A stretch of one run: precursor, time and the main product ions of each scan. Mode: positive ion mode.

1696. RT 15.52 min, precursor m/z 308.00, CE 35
174.94 (15)
201.84 (35)
207.98 (9)
209.05 (10)
243.93 (100)
245.00 (24)
265.80 (57)
266.84 (8)
279.92 (94)
280.96 (9)

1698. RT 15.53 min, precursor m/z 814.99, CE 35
343.86 (13)
345.84 (12)
437.89 (100)
438.74 (10)
438.93 (10)
439.86 (86)
440.90 (11)
441.87 (22)
531.86 (12)
533.87 (12)

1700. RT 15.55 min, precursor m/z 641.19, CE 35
383.00 (94)
384.01 (15)
423.05 (3)
493.95 (4)
494.18 (3)
512.04 (100)
513.05 (18)
548.63 (3)
623.12 (15)
624.22 (7)

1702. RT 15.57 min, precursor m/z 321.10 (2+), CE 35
129.96 (57)
256.54 (100)
256.93 (21)
257.54 (11)
289.61 (22)
312.03 (14)
312.51 (37)
383.01 (57)
384.05 (11)
512.00 (35)

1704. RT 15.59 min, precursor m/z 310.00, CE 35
203.91 (18)
208.99 (12)
243.92 (29)
244.93 (19)
245.93 (67)
246.93 (14)
267.86 (61)
280.92 (11)
281.95 (100)
282.95 (12)

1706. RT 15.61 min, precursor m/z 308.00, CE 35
174.89 (10)
201.91 (34)
208.00 (9)
208.93 (15)
243.96 (86)
245.00 (22)
265.82 (63)
266.83 (6)
279.91 (100)
280.91 (11)

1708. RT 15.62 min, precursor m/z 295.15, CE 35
144.87 (2)
162.83 (5)
180.00 (24)
278.02 (100)
279.00 (4)

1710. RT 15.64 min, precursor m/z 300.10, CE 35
136.89 (6)
169.91 (44)
184.92 (41)
241.09 (6)
241.51 (12)
242.00 (100)
272.92 (11)
273.12 (10)
281.01 (13)
282.94 (6)

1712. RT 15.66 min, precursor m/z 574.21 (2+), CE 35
297.05 (14)
297.49 (3)
434.52 (3)
435.47 (100)

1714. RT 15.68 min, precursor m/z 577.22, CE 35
299.05 (4)
300.08 (100)
435.64 (3)
436.15 (4)
436.43 (4)
436.99 (17)
437.27 (11)
437.52 (12)
437.97 (4)
549.06 (3)

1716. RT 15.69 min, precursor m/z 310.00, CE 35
201.95 (13)
203.86 (23)
243.94 (23)
245.00 (18)
245.99 (65)
246.87 (14)
267.85 (58)
280.91 (15)
281.90 (100)
282.88 (15)

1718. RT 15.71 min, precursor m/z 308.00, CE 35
163.99 (22)
174.95 (10)
201.82 (39)
207.98 (10)
209.00 (16)
243.91 (99)
244.96 (35)
265.81 (74)
279.91 (100)
280.92 (18)

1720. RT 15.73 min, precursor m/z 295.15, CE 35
144.97 (3)
162.89 (6)
179.93 (24)
239.04 (4)
248.90 (2)
278.00 (100)
279.03 (8)

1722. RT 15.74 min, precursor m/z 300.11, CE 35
136.95 (16)
169.83 (6)
170.00 (8)
184.91 (100)
217.30 (5)
239.42 (6)
241.45 (6)
242.04 (16)
257.69 (6)
272.99 (10)

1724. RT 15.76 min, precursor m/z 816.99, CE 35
241.92 (8)
343.88 (16)
345.92 (18)
347.87 (9)
437.82 (60)
438.86 (10)
439.86 (100)
440.87 (15)
441.87 (46)
533.85 (15)

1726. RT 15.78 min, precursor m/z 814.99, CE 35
241.96 (14)
343.86 (26)
345.89 (18)
437.90 (91)
438.90 (19)
439.79 (100)
441.87 (21)
531.96 (15)
533.74 (14)
533.96 (17)

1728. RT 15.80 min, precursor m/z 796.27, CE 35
364.73 (70)
438.51 (48)
496.66 (30)
627.70 (27)
627.91 (33)
628.10 (40)
628.54 (100)
760.07 (35)
760.39 (55)
760.66 (63)

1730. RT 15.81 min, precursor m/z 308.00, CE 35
174.86 (12)
201.91 (35)
207.91 (10)
208.97 (13)
243.96 (92)
244.99 (24)
265.87 (54)
266.91 (9)
279.95 (100)
280.96 (14)

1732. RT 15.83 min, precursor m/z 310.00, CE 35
201.91 (15)
203.92 (27)
209.00 (11)
243.91 (31)
244.96 (20)
245.99 (61)
246.96 (18)
267.86 (61)
280.91 (18)
281.87 (100)

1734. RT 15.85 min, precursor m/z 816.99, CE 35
241.97 (9)
343.87 (9)
345.83 (14)
437.90 (48)
438.89 (11)
439.85 (100)
440.82 (17)
441.82 (45)
533.74 (10)
533.95 (12)

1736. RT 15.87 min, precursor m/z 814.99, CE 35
241.96 (8)
343.85 (11)
345.91 (15)
437.91 (100)
438.94 (11)
439.83 (90)
440.89 (9)
441.83 (21)
531.88 (14)
533.86 (13)

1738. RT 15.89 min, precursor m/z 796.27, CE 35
364.32 (44)
364.64 (57)
364.91 (43)
438.52 (51)
454.79 (35)
496.29 (36)
496.62 (36)
628.26 (94)
628.61 (100)
760.47 (50)

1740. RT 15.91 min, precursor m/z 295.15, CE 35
144.96 (3)
162.86 (6)
179.98 (7)
277.28 (2)
278.01 (100)
279.02 (12)

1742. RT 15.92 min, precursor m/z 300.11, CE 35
184.91 (100)
239.37 (7)
241.46 (15)
256.17 (7)
257.98 (6)
259.02 (7)
259.65 (6)
272.97 (85)
274.08 (15)
280.33 (9)

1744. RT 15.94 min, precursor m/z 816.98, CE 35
343.93 (12)
345.94 (20)
347.86 (7)
437.90 (39)
439.91 (100)
440.90 (18)
441.90 (45)
533.88 (11)
535.87 (6)
618.97 (6)

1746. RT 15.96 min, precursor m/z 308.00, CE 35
174.92 (10)
201.87 (38)
207.92 (10)
209.00 (10)
243.91 (98)
244.96 (29)
265.82 (66)
266.90 (7)
279.92 (100)
280.91 (16)

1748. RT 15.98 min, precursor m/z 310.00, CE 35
176.91 (13)
203.91 (21)
243.96 (25)
244.92 (20)
245.98 (57)
246.96 (19)
267.86 (55)
280.92 (14)
281.93 (100)
292.05 (12)

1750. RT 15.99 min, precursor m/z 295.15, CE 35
144.91 (3)
162.82 (7)
179.98 (7)
278.04 (100)
279.08 (10)

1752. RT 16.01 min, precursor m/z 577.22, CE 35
300.08 (100)
367.04 (4)
437.98 (3)
438.35 (4)
439.06 (4)
549.07 (4)
549.69 (5)
568.98 (4)
569.24 (4)
569.78 (5)

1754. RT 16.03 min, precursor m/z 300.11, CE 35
110.81 (8)
184.95 (100)
185.93 (7)
240.91 (20)
241.43 (9)
255.05 (10)
257.95 (8)
258.82 (8)
260.10 (8)
272.93 (66)

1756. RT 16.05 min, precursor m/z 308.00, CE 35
174.92 (12)
179.95 (6)
201.83 (33)
208.96 (13)
243.93 (97)
244.99 (27)
265.82 (70)
266.83 (6)
279.99 (100)
280.99 (9)

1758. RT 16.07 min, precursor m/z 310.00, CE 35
176.96 (12)
201.88 (17)
203.88 (20)
243.97 (32)
244.92 (19)
245.93 (65)
246.92 (17)
267.86 (66)
280.95 (14)
281.99 (100)

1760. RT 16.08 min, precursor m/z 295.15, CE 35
144.92 (3)
162.82 (7)
180.05 (8)
278.08 (100)
279.09 (8)

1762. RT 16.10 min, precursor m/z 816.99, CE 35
241.95 (12)
343.87 (11)
345.91 (17)
437.88 (40)
438.86 (11)
439.90 (100)
440.90 (15)
441.91 (47)
533.81 (16)
535.91 (9)

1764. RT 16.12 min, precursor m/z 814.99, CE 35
241.99 (17)
343.85 (15)
345.82 (14)
437.87 (86)
438.74 (9)
438.95 (13)
439.86 (100)
441.87 (30)
531.97 (13)
533.82 (14)

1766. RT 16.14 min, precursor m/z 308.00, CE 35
174.95 (13)
201.86 (31)
207.99 (9)
208.99 (10)
243.91 (90)
244.95 (24)
265.86 (57)
266.82 (8)
279.95 (100)
280.96 (14)

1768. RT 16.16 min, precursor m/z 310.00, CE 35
201.90 (16)
203.90 (21)
244.02 (36)
245.00 (21)
245.98 (65)
246.91 (16)
267.83 (71)
280.94 (14)
281.89 (100)
282.91 (13)

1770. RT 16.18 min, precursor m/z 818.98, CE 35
345.83 (20)
347.86 (15)
437.87 (19)
439.81 (100)
440.83 (16)
441.86 (87)
442.93 (10)
443.91 (22)
533.79 (19)
535.87 (14)

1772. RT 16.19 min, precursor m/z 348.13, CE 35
122.95 (15)
150.92 (18)
151.96 (3)
168.87 (100)
169.84 (6)
179.92 (10)
185.88 (10)
303.03 (3)
330.20 (3)
330.68 (3)

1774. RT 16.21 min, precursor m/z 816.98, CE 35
343.88 (12)
345.84 (21)
437.91 (54)
438.85 (10)
439.81 (100)
440.65 (10)
440.87 (14)
441.87 (55)
457.43 (8)
533.85 (15)

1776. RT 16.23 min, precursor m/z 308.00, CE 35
174.84 (13)
201.91 (54)
202.82 (7)
208.99 (14)
244.00 (100)
244.93 (29)
265.89 (77)
266.80 (12)
279.90 (95)
280.89 (17)

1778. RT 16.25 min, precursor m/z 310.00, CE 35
201.93 (14)
203.93 (26)
243.98 (29)
245.02 (21)
246.00 (70)
247.00 (19)
267.87 (70)
268.87 (14)
281.90 (100)
282.86 (13)

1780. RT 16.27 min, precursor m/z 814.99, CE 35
343.81 (16)
345.87 (17)
437.83 (77)
438.74 (16)
439.71 (89)
439.93 (100)
440.86 (14)
441.87 (23)
531.88 (12)
533.91 (16)

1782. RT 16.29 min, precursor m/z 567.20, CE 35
258.92 (15)
276.05 (100)
277.01 (9)
330.08 (7)
385.91 (5)
405.06 (78)
406.06 (18)
437.97 (11)
492.12 (7)
506.00 (4)

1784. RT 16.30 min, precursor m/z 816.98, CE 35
241.90 (10)
345.83 (20)
347.95 (11)
437.90 (48)
438.87 (13)
439.83 (100)
440.86 (14)
441.82 (40)
457.49 (10)
533.87 (16)

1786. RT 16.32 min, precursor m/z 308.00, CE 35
174.87 (9)
201.90 (37)
207.93 (8)
208.98 (11)
243.96 (84)
244.99 (20)
265.89 (66)
266.87 (9)
279.91 (100)
280.90 (15)

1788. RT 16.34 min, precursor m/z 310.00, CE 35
203.90 (21)
208.97 (10)
243.93 (26)
244.99 (19)
245.99 (52)
246.96 (13)
267.87 (48)
280.89 (14)
281.92 (100)
282.90 (11)

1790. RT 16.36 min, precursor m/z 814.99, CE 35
241.92 (11)
343.86 (15)
345.91 (21)
437.92 (83)
438.92 (17)
439.88 (100)
440.90 (10)
441.88 (21)
531.89 (12)
533.89 (13)

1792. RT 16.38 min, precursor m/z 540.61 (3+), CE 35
491.26 (26)
509.28 (7)
509.54 (12)
509.90 (7)
525.45 (9)
525.78 (9)
736.30 (100)
736.74 (84)
737.26 (39)
737.77 (7)

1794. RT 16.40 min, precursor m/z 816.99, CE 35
241.95 (9)
343.89 (10)
345.91 (19)
347.82 (8)
437.91 (45)
438.97 (10)
439.92 (100)
440.90 (15)
441.90 (47)
533.84 (13)

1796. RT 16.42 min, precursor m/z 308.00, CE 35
174.90 (13)
201.89 (35)
208.04 (12)
209.00 (12)
243.93 (100)
244.91 (28)
265.84 (60)
279.92 (92)
280.95 (12)
288.96 (10)

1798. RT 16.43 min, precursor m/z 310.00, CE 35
201.86 (11)
203.90 (19)
243.90 (28)
244.97 (15)
245.94 (48)
246.94 (12)
267.82 (51)
280.92 (10)
281.91 (100)
282.90 (11)

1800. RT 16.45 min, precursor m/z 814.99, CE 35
241.93 (12)
343.88 (18)
345.94 (20)
437.95 (88)
438.95 (12)
439.92 (100)
440.90 (12)
441.91 (21)
531.93 (10)
533.86 (14)

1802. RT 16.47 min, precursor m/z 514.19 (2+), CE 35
266.99 (6)
267.55 (3)
390.44 (100)
390.94 (30)

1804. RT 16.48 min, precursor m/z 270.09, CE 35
80.85 (3)
160.59 (5)
184.97 (59)
211.82 (4)
213.87 (3)
226.32 (7)
227.94 (5)
228.55 (6)
242.92 (100)
243.92 (12)

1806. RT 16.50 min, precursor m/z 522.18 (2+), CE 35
356.00 (6)
369.45 (4)
397.04 (3)
397.41 (8)
398.44 (100)
400.18 (3)
463.88 (2)
548.83 (22)
549.96 (5)

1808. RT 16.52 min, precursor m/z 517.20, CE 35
270.07 (100)
390.64 (3)
390.91 (5)
391.88 (23)
392.46 (28)
393.50 (3)

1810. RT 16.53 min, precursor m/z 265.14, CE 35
144.90 (12)
162.83 (35)
180.00 (100)
181.01 (4)
220.72 (4)
247.99 (87)
249.05 (5)

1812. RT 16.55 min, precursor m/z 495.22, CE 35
324.81 (98)
369.92 (78)
370.43 (46)
370.90 (42)
372.02 (52)
408.82 (27)
409.06 (32)
409.49 (89)
409.84 (100)
476.06 (30)

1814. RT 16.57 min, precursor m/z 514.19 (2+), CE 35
267.00 (6)
390.53 (100)

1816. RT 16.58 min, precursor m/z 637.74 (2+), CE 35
266.96 (4)
389.69 (2)
390.46 (47)
513.20 (4)
513.82 (100)

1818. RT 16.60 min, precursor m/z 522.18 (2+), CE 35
162.86 (2)
355.86 (4)
369.41 (3)
397.45 (12)
398.46 (100)
398.97 (38)
548.92 (18)
549.96 (4)

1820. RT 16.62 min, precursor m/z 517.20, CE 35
269.99 (100)
391.06 (3)
391.33 (3)
391.58 (4)
392.01 (10)
392.40 (11)
393.03 (4)
393.37 (2)

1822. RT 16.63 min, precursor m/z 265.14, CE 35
144.88 (14)
162.79 (31)
163.95 (2)
179.99 (100)
180.93 (5)
220.69 (4)
220.91 (3)
247.27 (4)
247.98 (77)
248.97 (8)

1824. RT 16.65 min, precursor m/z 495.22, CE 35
324.82 (70)
369.97 (92)
370.42 (35)
370.72 (31)
371.00 (50)
371.95 (36)
408.87 (24)
409.38 (46)
409.74 (100)
475.95 (28)

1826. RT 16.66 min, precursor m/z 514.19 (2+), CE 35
267.00 (6)
390.45 (100)
390.96 (31)

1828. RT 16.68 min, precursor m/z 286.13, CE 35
105.92 (100)
123.96 (3)
200.94 (3)
268.00 (11)

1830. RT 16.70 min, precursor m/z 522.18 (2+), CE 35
275.01 (29)
355.96 (6)
369.45 (6)
397.28 (12)
397.49 (12)
398.47 (100)
399.43 (15)
464.01 (6)
548.86 (20)
549.90 (5)

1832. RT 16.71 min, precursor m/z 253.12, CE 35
149.96 (8)
150.90 (4)
175.94 (7)
192.99 (31)
193.92 (100)
194.87 (9)
195.08 (6)
211.03 (7)
235.00 (4)

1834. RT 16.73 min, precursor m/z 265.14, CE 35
144.86 (12)
162.86 (36)
180.00 (100)
180.91 (4)
201.96 (3)
220.42 (2)
220.83 (3)
237.85 (5)
247.96 (82)
249.00 (7)

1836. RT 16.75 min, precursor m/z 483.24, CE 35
253.05 (100)
440.82 (2)
441.87 (6)

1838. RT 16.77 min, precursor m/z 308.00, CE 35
174.91 (10)
201.83 (30)
202.96 (25)
209.00 (12)
243.92 (100)
244.91 (25)
265.83 (60)
266.82 (8)
279.91 (91)
280.91 (10)

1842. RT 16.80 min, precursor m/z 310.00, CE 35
176.90 (15)
201.88 (14)
203.94 (24)
243.96 (29)
245.04 (21)
246.00 (71)
246.99 (18)
267.90 (62)
268.95 (16)
281.90 (100)

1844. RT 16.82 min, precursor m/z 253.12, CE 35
150.00 (7)
150.98 (5)
175.91 (5)
193.01 (29)
193.98 (100)
194.98 (10)
210.99 (9)
235.03 (6)
236.05 (3)

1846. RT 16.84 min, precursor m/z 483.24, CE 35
253.01 (100)
440.83 (6)
441.86 (16)
442.86 (4)
459.50 (2)

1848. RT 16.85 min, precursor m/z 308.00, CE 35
174.94 (15)
201.87 (41)
208.12 (7)
209.03 (13)
243.96 (96)
244.99 (31)
265.83 (70)
266.82 (11)
279.95 (100)
280.96 (13)

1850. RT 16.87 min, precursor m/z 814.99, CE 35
241.96 (9)
343.83 (17)
345.90 (23)
437.87 (88)
438.86 (11)
439.83 (100)
440.92 (9)
441.97 (24)
531.94 (16)
533.82 (17)

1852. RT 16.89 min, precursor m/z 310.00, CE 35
201.77 (13)
201.94 (14)
203.90 (27)
243.94 (30)
244.96 (16)
245.92 (68)
246.89 (20)
267.82 (63)
280.95 (15)
281.91 (100)

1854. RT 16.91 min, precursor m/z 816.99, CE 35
241.99 (9)
343.99 (8)
345.91 (21)
437.92 (40)
438.91 (6)
439.92 (100)
440.91 (19)
441.82 (40)
457.38 (6)
533.91 (14)

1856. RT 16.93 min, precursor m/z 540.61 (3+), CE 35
491.21 (20)
491.45 (12)
497.65 (7)
509.52 (6)
509.90 (6)
525.32 (5)
679.68 (7)
736.20 (100)
736.78 (79)
737.26 (28)

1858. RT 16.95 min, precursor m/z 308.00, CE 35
174.96 (19)
201.84 (30)
208.00 (8)
208.95 (12)
243.95 (81)
244.95 (20)
265.86 (61)
266.86 (7)
279.95 (100)
280.94 (12)

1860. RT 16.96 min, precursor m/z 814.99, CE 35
241.99 (10)
343.84 (21)
345.96 (16)
437.91 (93)
439.87 (100)
440.88 (17)
441.94 (19)
531.85 (12)
533.64 (12)
533.86 (18)

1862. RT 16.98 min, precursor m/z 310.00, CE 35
176.88 (13)
201.86 (12)
203.91 (26)
243.90 (38)
244.95 (19)
245.95 (61)
246.96 (18)
267.84 (68)
280.92 (13)
281.87 (100)

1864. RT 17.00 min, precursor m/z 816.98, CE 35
343.90 (11)
345.91 (19)
437.87 (51)
438.87 (9)
439.83 (100)
440.86 (15)
441.91 (38)
457.45 (7)
533.84 (12)
619.09 (7)

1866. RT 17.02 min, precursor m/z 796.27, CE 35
364.67 (51)
496.25 (26)
496.60 (46)
570.78 (26)
628.02 (41)
628.48 (100)
628.91 (30)
760.54 (95)
760.82 (33)
776.88 (26)

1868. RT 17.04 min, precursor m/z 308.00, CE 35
174.84 (18)
174.99 (19)
201.91 (28)
207.95 (8)
208.94 (10)
243.99 (98)
245.00 (24)
265.83 (63)
279.93 (100)
280.95 (12)

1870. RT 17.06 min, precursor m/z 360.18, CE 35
128.05 (4)
185.09 (7)
231.00 (100)
231.96 (8)
285.05 (9)
303.06 (3)

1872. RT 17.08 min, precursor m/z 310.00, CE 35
176.83 (12)
201.88 (13)
203.94 (24)
243.93 (26)
245.00 (18)
246.01 (59)
247.00 (18)
267.87 (46)
280.94 (12)
281.91 (100)

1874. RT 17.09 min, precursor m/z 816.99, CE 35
343.92 (9)
345.92 (18)
347.86 (8)
437.86 (50)
438.91 (9)
439.90 (100)
440.91 (20)
441.89 (47)
457.42 (8)
533.89 (15)

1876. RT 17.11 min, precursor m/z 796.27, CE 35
364.52 (41)
364.77 (39)
438.67 (36)
496.40 (34)
627.91 (51)
628.39 (100)
628.71 (81)
646.54 (26)
760.00 (39)
760.39 (65)

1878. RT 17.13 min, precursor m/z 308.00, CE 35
174.87 (17)
201.88 (40)
207.99 (8)
209.05 (13)
243.99 (100)
244.96 (30)
265.87 (66)
266.83 (10)
279.92 (97)
280.89 (13)

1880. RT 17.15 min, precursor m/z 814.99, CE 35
241.95 (11)
343.96 (16)
345.92 (11)
437.95 (73)
438.94 (14)
439.94 (100)
441.89 (26)
457.44 (9)
531.92 (16)
533.83 (19)

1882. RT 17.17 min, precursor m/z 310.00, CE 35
176.85 (15)
203.89 (21)
243.94 (28)
244.91 (21)
245.98 (60)
246.93 (15)
267.82 (67)
280.95 (14)
281.95 (100)
282.89 (12)

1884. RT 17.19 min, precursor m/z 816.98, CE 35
241.95 (10)
343.84 (10)
345.92 (19)
437.87 (35)
439.86 (100)
440.94 (20)
441.83 (41)
441.99 (39)
533.74 (11)
533.95 (12)

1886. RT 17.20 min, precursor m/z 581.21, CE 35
272.03 (6)
273.01 (7)
290.05 (100)
291.08 (13)
367.21 (6)
419.06 (57)
420.01 (7)
452.04 (27)
453.01 (6)
492.23 (4)

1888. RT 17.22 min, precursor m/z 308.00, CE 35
174.90 (11)
201.83 (30)
207.99 (9)
208.91 (12)
243.96 (85)
245.04 (24)
265.91 (53)
266.85 (8)
279.91 (100)
280.97 (17)

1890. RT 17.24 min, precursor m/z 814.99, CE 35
241.85 (10)
343.92 (15)
345.99 (14)
437.90 (81)
438.92 (12)
439.90 (100)
440.94 (13)
441.91 (24)
531.86 (13)
533.88 (11)

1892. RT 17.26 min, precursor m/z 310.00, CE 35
176.87 (11)
201.89 (15)
203.88 (20)
243.91 (29)
244.91 (21)
245.99 (62)
246.91 (16)
267.81 (49)
280.94 (11)
281.92 (100)

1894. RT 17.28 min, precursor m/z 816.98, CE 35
241.91 (8)
343.82 (13)
345.91 (14)
437.90 (41)
438.95 (10)
439.92 (100)
440.94 (21)
441.90 (51)
533.93 (14)
619.02 (8)

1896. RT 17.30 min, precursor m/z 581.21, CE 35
272.02 (4)
272.96 (8)
290.09 (100)
291.05 (13)
335.09 (3)
419.02 (44)
420.05 (9)
452.00 (19)
452.90 (3)
563.13 (3)

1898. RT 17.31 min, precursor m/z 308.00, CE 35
174.90 (11)
201.84 (36)
208.00 (8)
208.99 (14)
243.91 (100)
244.92 (30)
265.87 (66)
266.81 (12)
279.90 (92)
280.85 (10)

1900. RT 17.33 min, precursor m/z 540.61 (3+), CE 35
491.06 (14)
491.30 (12)
491.59 (13)
509.45 (7)
509.87 (8)
525.61 (6)
680.16 (5)
736.31 (100)
736.74 (84)
737.27 (36)

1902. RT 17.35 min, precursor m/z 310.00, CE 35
201.86 (12)
203.91 (21)
243.92 (29)
244.99 (20)
245.96 (55)
246.93 (12)
267.83 (52)
280.96 (13)
281.92 (100)
282.95 (13)

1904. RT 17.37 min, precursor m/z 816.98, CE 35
241.89 (7)
345.65 (13)
345.87 (18)
347.81 (13)
437.90 (42)
439.82 (100)
440.87 (22)
441.86 (49)
443.92 (8)
533.81 (13)

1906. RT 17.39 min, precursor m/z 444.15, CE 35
282.00 (100)
282.98 (18)
347.00 (18)
363.01 (30)
364.21 (3)
401.69 (3)
424.98 (3)
426.83 (3)
427.15 (3)
428.86 (6)

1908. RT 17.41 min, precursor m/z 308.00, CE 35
174.91 (10)
180.05 (6)
201.87 (37)
207.95 (8)
209.06 (11)
243.93 (93)
244.95 (25)
265.86 (67)
279.89 (100)
280.89 (12)

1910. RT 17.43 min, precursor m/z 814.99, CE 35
343.91 (19)
345.83 (19)
437.86 (84)
438.90 (14)
439.82 (100)
441.91 (23)
457.54 (9)
531.87 (20)
533.86 (17)
619.06 (10)

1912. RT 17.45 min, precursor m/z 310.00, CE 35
201.90 (11)
203.82 (21)
243.95 (34)
244.95 (20)
245.91 (64)
246.94 (14)
267.82 (54)
280.91 (12)
281.92 (100)
282.93 (10)

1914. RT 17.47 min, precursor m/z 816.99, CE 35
242.00 (10)
343.65 (10)
343.85 (11)
345.88 (17)
437.87 (40)
439.86 (100)
440.82 (20)
441.86 (45)
457.56 (9)
533.87 (19)

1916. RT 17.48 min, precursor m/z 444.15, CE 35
281.92 (100)
283.05 (15)
347.09 (17)
363.04 (18)
396.81 (5)
420.32 (4)
424.94 (5)
425.98 (4)
426.74 (5)
428.85 (5)

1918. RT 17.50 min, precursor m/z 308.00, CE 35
174.90 (14)
201.83 (34)
207.99 (10)
208.96 (13)
243.92 (100)
244.93 (26)
265.87 (79)
266.91 (8)
279.91 (99)
280.99 (14)

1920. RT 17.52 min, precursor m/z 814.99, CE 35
343.86 (17)
345.90 (20)
437.86 (100)
438.91 (16)
439.82 (87)
440.94 (13)
441.93 (34)
531.86 (13)
533.84 (16)
619.04 (15)

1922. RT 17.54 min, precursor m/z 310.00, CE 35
201.90 (12)
203.91 (22)
243.83 (30)
244.02 (31)
244.95 (20)
245.99 (67)
246.99 (19)
267.82 (65)
280.90 (18)
281.90 (100)

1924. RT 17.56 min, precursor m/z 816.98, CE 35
241.96 (7)
343.83 (7)
345.90 (20)
437.96 (37)
438.93 (9)
439.87 (100)
440.82 (12)
441.87 (33)
533.93 (11)
535.89 (7)

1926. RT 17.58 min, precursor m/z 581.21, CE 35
272.99 (10)
290.08 (100)
291.06 (14)
367.13 (5)
419.07 (49)
420.02 (8)
452.04 (23)
492.07 (5)
550.29 (5)
553.50 (5)

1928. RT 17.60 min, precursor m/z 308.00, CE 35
174.90 (10)
201.89 (31)
207.95 (9)
209.00 (17)
243.93 (100)
244.87 (23)
265.86 (64)
266.79 (9)
279.91 (94)
280.95 (13)

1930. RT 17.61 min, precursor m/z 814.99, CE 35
241.89 (10)
343.79 (13)
345.88 (19)
437.86 (75)
438.84 (15)
439.90 (100)
441.90 (24)
531.86 (11)
533.80 (10)
534.02 (11)

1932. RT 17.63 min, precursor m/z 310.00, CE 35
201.87 (16)
203.87 (19)
243.90 (31)
244.97 (22)
245.96 (69)
246.91 (17)
267.83 (66)
281.01 (15)
281.96 (100)
282.95 (14)

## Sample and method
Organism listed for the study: Lotus japonicus
MS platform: LTQ-FT (Thermo Fisher Scientific)
Run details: organism: Lotus japonicus; ecotype: MG-20; tissue: stem
Dataset: Metabolic profiling of flavonoids in Lotus japonicus
